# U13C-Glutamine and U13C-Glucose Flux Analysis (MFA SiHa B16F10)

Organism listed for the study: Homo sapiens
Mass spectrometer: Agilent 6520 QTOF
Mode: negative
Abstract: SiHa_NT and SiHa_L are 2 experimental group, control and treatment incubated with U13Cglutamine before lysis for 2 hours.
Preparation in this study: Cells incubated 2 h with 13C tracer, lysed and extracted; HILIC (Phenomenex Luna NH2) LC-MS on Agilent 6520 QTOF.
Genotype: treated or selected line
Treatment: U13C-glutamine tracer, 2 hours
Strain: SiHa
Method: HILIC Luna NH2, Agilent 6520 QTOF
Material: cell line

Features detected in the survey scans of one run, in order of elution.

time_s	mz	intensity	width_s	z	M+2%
1824	455.839	1.5e3	12	-	-
1826	254.906	1.2e3	67	-	-
1826	314.900	9.7e2	18	-	-
1831	194.928	2.1e3	6	-	-
1831	444.962	1.1e3	62	-	-
1832	416.871	1.3e3	6	-	-
1832	494.945	1.3e3	7	-	-
1832	272.100	1.1e3	69	-	-
1833	441.131	1.6e3	25	-	-
1833	599.234	1.4e3	83	-	-
1833	463.320	1.0e3	19	-	-
1834	355.999	1.4e3	80	-	-
1834	155.060	1.1e3	53	-	-
1835	442.870	1.4e3	151	-	-
1836	157.123	1.5e3	158	-	-
1837	444.958	1.2e3	7	-	-
1837	150.935	1.1e3	17	-	-
1838	330.996	9.9e2	8	-	-
1838	872.684	9.8e2	30	-	-
1838	475.298	9.7e2	9	-	-
1840	286.102	9.6e2	23	-	-
1841	263.101	1.3e3	25	-	-
1843	465.149	1.8e3	12	-	-
1844	233.048	1.5e3	20	-	-
1845	318.886	2.9e3	6	-	-
1845	325.026	1.1e3	14	-	-
1846	209.067	1.3e3	40	-	-
1847	345.012	1.0e3	70	-	-
1848	458.831	1.7e3	74	-	-
1848	416.874	1.3e3	78	-	-
1848	318.150	1.3e3	13	-	-
1849	441.131	1.4e3	6	-	-
1849	196.907	1.2e3	8	-	-
1849	121.029	1.0e3	17	-	-
1850	212.074	1.0e3	12	-	-
1851	357.993	1.4e3	13	-	-
1854	460.968	1.1e3	44	-	-
1855	494.942	1.1e3	26	-	-
1855	367.245	9.7e2	21	-	-
1857	177.040	2.4e3	53	-	-
1857	209.069	1.1e3	11	-	-
1858	168.963	1.1e3	91	-	-
1858	196.903	1.1e3	6	-	-
1859	202.054	1.1e3	27	-	-
1860	413.857	1.2e3	16	-	-
1861	196.904	1.3e3	13	-	-
1861	291.097	1.2e3	32	-	-
1862	297.028	1.3e3	40	-	-
1863	330.919	1.0e3	8	-	-
1864	297.029	1.3e3	69	-	-
1865	325.027	1.5e3	16	-	-
1865	254.903	9.9e2	19	-	-
1867	958.971	1.0e3	80	-	-
1868	311.905	1.2e3	27	-	-
1868	209.065	1.0e3	9	-	-
1869	465.152	1.4e3	20	-	-
1869	314.903	9.7e2	15	-	-
1870	579.815	1.6e3	86	-	-
1870	195.033	1.5e3	67	-	-
1870	413.865	1.3e3	10	-	-
1870	277.119	9.9e2	10	-	-
1871	502.838	9.7e2	69	-	-
1872	577.818	1.3e3	71	-	-
1872	337.062	1.0e3	11	-	-
1873	194.937	2.6e3	33	-	-
1874	463.322	1.1e3	14	-	-
1874	367.239	1.0e3	15	-	-
1879	312.986	1.7e3	102	-	-
1879	249.026	1.7e3	8	-	-
1879	728.558	1.6e3	100	-	-
1879	330.915	1.1e3	40	1	-
1879	477.840	1.1e3	26	-	-
1880	194.929	2.4e3	9	-	-
1881	155.060	1.1e3	57	-	-
1881	413.864	1.1e3	4	-	-
1882	209.068	1.3e3	57	-	-
1884	150.935	1.0e3	73	-	-
1885	494.942	1.2e3	67	-	-
1888	357.995	1.4e3	91	-	-
1888	306.074	1.3e3	16	-	-
1889	294.888	1.8e3	7	-	-
1889	358.994	9.9e2	35	-	-
1891	325.028	1.5e3	19	-	-
1893	848.608	1.6e3	114	-	-
1893	847.631	1.1e3	99	-	-
1894	196.993	1.1e3	21	-	-
1894	272.105	9.8e2	5	-	-
1898	361.189	1.0e3	24	-	-
1899	175.160	9.8e2	16	-	-
1900	177.042	2.0e3	19	-	-
1901	168.960	1.0e3	9	-	-
1902	290.059	1.1e3	25	-	-
1903	465.160	1.4e3	8	-	-
1904	211.077	2.6e3	177	-	-
1904	389.308	1.6e3	129	-	-
1904	477.842	1.1e3	34	-	-
1907	846.623	1.8e3	142	-	-
1907	306.075	1.3e3	8	-	-
1907	330.991	1.3e3	44	-	-
1907	311.905	1.2e3	35	-	-
